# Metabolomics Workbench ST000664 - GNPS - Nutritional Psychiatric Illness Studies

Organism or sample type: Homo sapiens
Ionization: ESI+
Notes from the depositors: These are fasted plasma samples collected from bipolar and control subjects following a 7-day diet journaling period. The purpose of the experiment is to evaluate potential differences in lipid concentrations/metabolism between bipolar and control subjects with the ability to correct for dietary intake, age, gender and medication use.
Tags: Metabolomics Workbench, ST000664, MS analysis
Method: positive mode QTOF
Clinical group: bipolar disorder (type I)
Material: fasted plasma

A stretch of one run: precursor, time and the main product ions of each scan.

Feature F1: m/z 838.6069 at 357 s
```
838.607: 15%
780.553: 100%
184.073: 12%
```

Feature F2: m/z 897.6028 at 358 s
```
897.602: 18%
703.576: 100%
184.073: 19%
```

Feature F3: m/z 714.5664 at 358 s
```
704.575: 3%
703.574: 100%
666.486: 33%
573.491: 19%
542.490: 22%
502.502: 3%
184.073: 33%
```

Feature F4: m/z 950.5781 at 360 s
```
950.576: 28%
756.553: 100%
184.072: 10%
```

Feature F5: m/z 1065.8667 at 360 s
```
726.548: 2%
725.553: 63%
704.583: 2%
703.574: 100%
666.483: 15%
542.490: 4%
184.074: 14%
```

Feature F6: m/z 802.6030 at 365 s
```
744.555: 100%
743.462: 31%
619.470: 31%
597.487: 3%
220.178: 2%
219.175: 5%
184.074: 18%
```

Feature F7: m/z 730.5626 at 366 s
```
728.253: 3%
712.581: 6%
185.077: 20%
184.074: 100%
125.000: 3%
```

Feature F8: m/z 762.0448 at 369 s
```
762.045: 100%
756.586: 2%
732.508: 3%
725.555: 2%
704.588: 3%
704.563: 2%
703.581: 65%
703.459: 3%
666.486: 2%
664.247: 3%
621.925: 4%
592.390: 1%
546.528: 3%
546.454: 2%
524.460: 2%
502.510: 3%
502.328: 6%
500.358: 1%
500.328: 3%
472.263: 5%
184.075: 38%
125.002: 3%
```

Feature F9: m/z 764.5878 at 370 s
```
706.540: 100%
623.503: 88%
339.291: 3%
337.277: 4%
184.074: 26%
```

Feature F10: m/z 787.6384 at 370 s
```
729.590: 100%
727.566: 5%
184.074: 28%
```

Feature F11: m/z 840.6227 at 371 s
```
840.622: 18%
782.571: 100%
184.074: 11%
```

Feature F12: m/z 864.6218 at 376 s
```
864.623: 12%
806.569: 100%
184.074: 10%
```

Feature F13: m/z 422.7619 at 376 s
```
422.763: 28%
419.255: 9%
368.196: 6%
367.195: 100%
295.189: 2%
163.018: 3%
162.946: 2%
125.000: 3%
86.094: 2%
```

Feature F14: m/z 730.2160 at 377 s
```
712.593: 3%
185.077: 10%
184.074: 100%
125.000: 3%
```

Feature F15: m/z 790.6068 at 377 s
```
732.554: 100%
649.518: 3%
184.074: 18%
```

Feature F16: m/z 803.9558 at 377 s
```
784.576: 19%
783.570: 97%
782.570: 100%
745.546: 5%
745.477: 4%
621.486: 4%
185.077: 5%
184.074: 57%
```

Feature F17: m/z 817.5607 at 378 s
```
810.593: 4%
809.577: 5%
808.573: 7%
807.572: 7%
806.570: 49%
805.556: 2%
769.475: 9%
759.569: 100%
758.564: 8%
645.482: 6%
185.077: 4%
184.075: 25%
```

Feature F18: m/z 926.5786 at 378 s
```
926.579: 28%
732.554: 100%
184.073: 12%
```

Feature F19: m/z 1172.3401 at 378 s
```
1172.347: 100%
978.585: 6%
828.543: 7%
808.580: 5%
806.582: 84%
805.558: 15%
804.557: 46%
784.572: 13%
783.582: 22%
782.571: 50%
781.570: 7%
780.567: 13%
780.533: 11%
758.581: 10%
758.546: 10%
755.545: 10%
754.561: 9%
745.483: 5%
744.551: 5%
732.559: 21%
717.588: 6%
184.074: 10%
```

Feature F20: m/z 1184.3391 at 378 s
```
1184.353: 20%
1184.322: 15%
885.575: 2%
829.547: 5%
828.558: 14%
828.534: 7%
807.598: 3%
806.612: 4%
806.566: 16%
805.571: 2%
805.546: 6%
804.552: 100%
783.597: 3%
783.570: 9%
782.570: 80%
781.564: 4%
780.553: 11%
770.561: 6%
758.572: 9%
745.483: 7%
184.075: 8%
```

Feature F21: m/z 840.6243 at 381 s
```
840.620: 16%
782.570: 100%
184.074: 13%
```

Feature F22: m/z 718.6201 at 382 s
```
716.289: 2%
700.582: 4%
185.077: 19%
184.074: 100%
125.000: 2%
```

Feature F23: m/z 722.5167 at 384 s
```
722.522: 100%
720.174: 1%
704.511: 1%
581.493: 11%
482.280: 1%
482.254: 1%
438.293: 1%
364.262: 13%
362.243: 1%
361.269: 1%
359.259: 24%
279.265: 1%
266.287: 2%
201.163: 1%
186.078: 1%
185.077: 2%
184.073: 8%
143.083: 1%
131.085: 1%
129.075: 1%
119.085: 1%
```

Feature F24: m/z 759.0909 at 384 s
```
757.134: 3%
756.138: 5%
496.339: 3%
185.076: 11%
184.963: 3%
184.073: 100%
125.000: 9%
86.098: 4%
```

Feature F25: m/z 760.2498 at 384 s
```
758.134: 5%
186.078: 13%
185.077: 39%
184.073: 100%
125.000: 6%
86.098: 3%
```

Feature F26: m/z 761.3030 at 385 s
```
759.141: 2%
187.081: 3%
186.078: 29%
185.077: 41%
184.074: 100%
125.000: 3%
```

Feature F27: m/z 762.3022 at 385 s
```
187.082: 10%
186.078: 49%
185.077: 49%
184.073: 100%
124.999: 3%
```

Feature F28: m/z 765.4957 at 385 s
```
624.508: 100%
623.506: 7%
580.536: 41%
579.537: 7%
184.072: 2%
```

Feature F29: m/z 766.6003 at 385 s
```
758.570: 100%
625.513: 7%
184.074: 18%
```

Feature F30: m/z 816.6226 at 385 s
```
816.624: 14%
758.570: 100%
184.074: 15%
```

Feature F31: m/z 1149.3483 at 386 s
```
1149.345: 9%
783.573: 4%
782.568: 51%
781.553: 15%
780.551: 16%
760.576: 3%
759.573: 16%
758.570: 100%
184.073: 9%
```

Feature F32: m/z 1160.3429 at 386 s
```
1160.341: 62%
804.557: 37%
804.518: 3%
782.568: 38%
781.555: 32%
780.552: 100%
770.586: 3%
769.590: 2%
759.573: 13%
758.571: 72%
745.489: 3%
722.469: 2%
721.474: 10%
621.481: 2%
597.474: 3%
184.072: 9%
```

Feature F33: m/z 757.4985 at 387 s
```
740.520: 4%
733.558: 3%
599.506: 3%
185.077: 10%
184.074: 100%
```

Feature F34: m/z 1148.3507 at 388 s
```
1148.339: 26%
808.579: 2%
781.553: 7%
780.551: 100%
759.577: 6%
758.569: 74%
746.572: 2%
721.477: 9%
597.485: 4%
184.073: 7%
```

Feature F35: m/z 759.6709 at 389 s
```
757.140: 20%
576.506: 3%
503.336: 2%
497.344: 5%
496.340: 3%
185.076: 38%
184.964: 7%
184.851: 3%
184.074: 100%
125.000: 10%
86.098: 4%
```

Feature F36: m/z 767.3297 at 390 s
```
759.572: 24%
758.569: 100%
626.522: 15%
184.074: 20%
```

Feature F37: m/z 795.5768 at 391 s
```
795.576: 98%
787.598: 3%
786.590: 4%
785.598: 7%
785.570: 3%
784.585: 63%
783.572: 4%
782.565: 9%
781.552: 9%
780.553: 4%
778.561: 14%
760.581: 4%
759.572: 7%
758.570: 7%
747.490: 9%
654.554: 5%
623.496: 7%
606.558: 4%
601.510: 3%
579.533: 100%
185.077: 3%
184.073: 30%
```

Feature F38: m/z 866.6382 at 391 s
```
866.635: 18%
808.583: 100%
184.073: 11%
```

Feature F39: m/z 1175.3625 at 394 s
```
1175.361: 22%
809.591: 5%
808.586: 55%
807.571: 21%
806.568: 23%
786.594: 7%
785.588: 28%
784.585: 100%
783.570: 6%
782.571: 18%
781.557: 11%
780.553: 10%
760.573: 5%
759.572: 15%
758.570: 64%
747.574: 4%
746.567: 5%
184.073: 15%
```

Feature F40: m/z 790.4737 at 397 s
```
732.606: 55%
731.611: 4%
649.518: 48%
607.529: 3%
605.549: 79%
550.328: 5%
185.076: 3%
184.073: 100%
```

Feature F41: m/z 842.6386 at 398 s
```
842.639: 13%
784.585: 100%
184.074: 12%
```

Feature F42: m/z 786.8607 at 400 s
```
784.583: 4%
784.065: 9%
772.585: 2%
186.078: 19%
185.076: 45%
184.073: 100%
125.000: 4%
```

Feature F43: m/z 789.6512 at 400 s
```
789.658: 10%
784.590: 3%
731.606: 100%
730.488: 10%
184.074: 28%
```

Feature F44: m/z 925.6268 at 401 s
```
925.633: 20%
731.605: 100%
184.073: 15%
```

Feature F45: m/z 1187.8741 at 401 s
```
1187.857: 38%
832.568: 3%
830.555: 2%
810.589: 4%
809.594: 6%
808.583: 16%
807.569: 33%
806.566: 52%
796.590: 3%
786.593: 3%
785.588: 48%
784.578: 100%
782.564: 5%
781.557: 2%
780.555: 4%
773.585: 9%
772.581: 20%
759.570: 7%
758.565: 14%
747.489: 3%
184.073: 8%
```

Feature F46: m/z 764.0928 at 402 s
```
754.579: 2%
743.570: 3%
731.606: 2%
705.485: 12%
623.499: 12%
601.518: 5%
581.476: 2%
579.535: 100%
327.286: 3%
184.072: 9%
```

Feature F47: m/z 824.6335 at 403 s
```
766.576: 100%
184.074: 16%
```

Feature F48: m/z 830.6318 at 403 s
```
772.586: 100%
771.495: 7%
647.502: 6%
184.074: 13%
```

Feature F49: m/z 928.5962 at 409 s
```
928.595: 28%
760.589: 9%
734.566: 100%
184.073: 11%
```

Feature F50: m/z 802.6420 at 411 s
```
802.639: 27%
744.588: 100%
184.074: 16%
```

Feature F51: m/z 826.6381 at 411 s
```
826.643: 23%
768.589: 100%
184.073: 16%
```

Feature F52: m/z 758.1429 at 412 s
```
185.077: 3%
184.074: 100%
125.000: 2%
```

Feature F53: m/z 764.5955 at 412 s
```
764.596: 100%
761.592: 1%
760.589: 1%
623.502: 1%
579.533: 11%
187.081: 1%
186.077: 6%
185.076: 6%
184.073: 12%
```

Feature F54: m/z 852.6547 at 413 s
```
852.656: 13%
794.605: 100%
184.074: 11%
```

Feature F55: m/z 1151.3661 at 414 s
```
1151.361: 39%
783.570: 10%
782.567: 100%
762.597: 3%
761.592: 11%
760.585: 89%
745.595: 2%
723.487: 6%
599.498: 3%
184.074: 8%
```

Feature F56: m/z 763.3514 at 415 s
```
761.153: 3%
760.584: 2%
187.082: 4%
186.078: 26%
185.077: 39%
184.074: 100%
125.000: 3%
```

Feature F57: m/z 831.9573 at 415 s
```
813.671: 2%
812.648: 3%
812.605: 16%
811.604: 100%
810.602: 88%
806.579: 3%
786.587: 4%
773.591: 94%
773.506: 13%
772.607: 3%
772.576: 3%
772.542: 3%
772.508: 2%
649.519: 15%
648.558: 2%
648.499: 3%
186.077: 3%
185.076: 8%
184.073: 61%
```

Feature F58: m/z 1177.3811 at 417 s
```
1177.375: 32%
835.621: 2%
834.601: 41%
833.583: 9%
832.586: 9%
811.610: 7%
810.598: 18%
809.589: 3%
808.581: 9%
799.608: 2%
787.581: 2%
786.596: 12%
784.579: 12%
783.570: 17%
782.565: 20%
762.594: 6%
761.586: 20%
760.584: 100%
758.580: 3%
184.072: 11%
```

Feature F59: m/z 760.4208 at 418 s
```
758.147: 20%
577.518: 3%
504.346: 3%
496.340: 7%
478.330: 2%
185.168: 2%
185.072: 2%
184.963: 7%
184.850: 2%
184.073: 100%
125.000: 9%
86.098: 4%
```

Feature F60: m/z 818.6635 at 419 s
```
810.599: 16%
760.585: 100%
633.583: 4%
184.073: 18%
```

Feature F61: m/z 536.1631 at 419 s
```
536.168: 100%
519.140: 31%
503.112: 35%
433.037: 3%
415.038: 29%
399.006: 2%
355.075: 2%
341.019: 8%
326.966: 19%
299.062: 14%
281.052: 86%
265.021: 4%
223.062: 4%
221.085: 7%
207.035: 3%
149.046: 5%
147.066: 9%
73.048: 3%
```

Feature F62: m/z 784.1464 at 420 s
```
782.568: 4%
763.593: 3%
762.592: 5%
761.590: 4%
760.585: 5%
185.076: 4%
184.074: 100%
124.999: 2%
```

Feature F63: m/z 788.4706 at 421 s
```
786.077: 12%
186.078: 25%
185.076: 51%
184.073: 100%
125.000: 6%
86.098: 3%
```
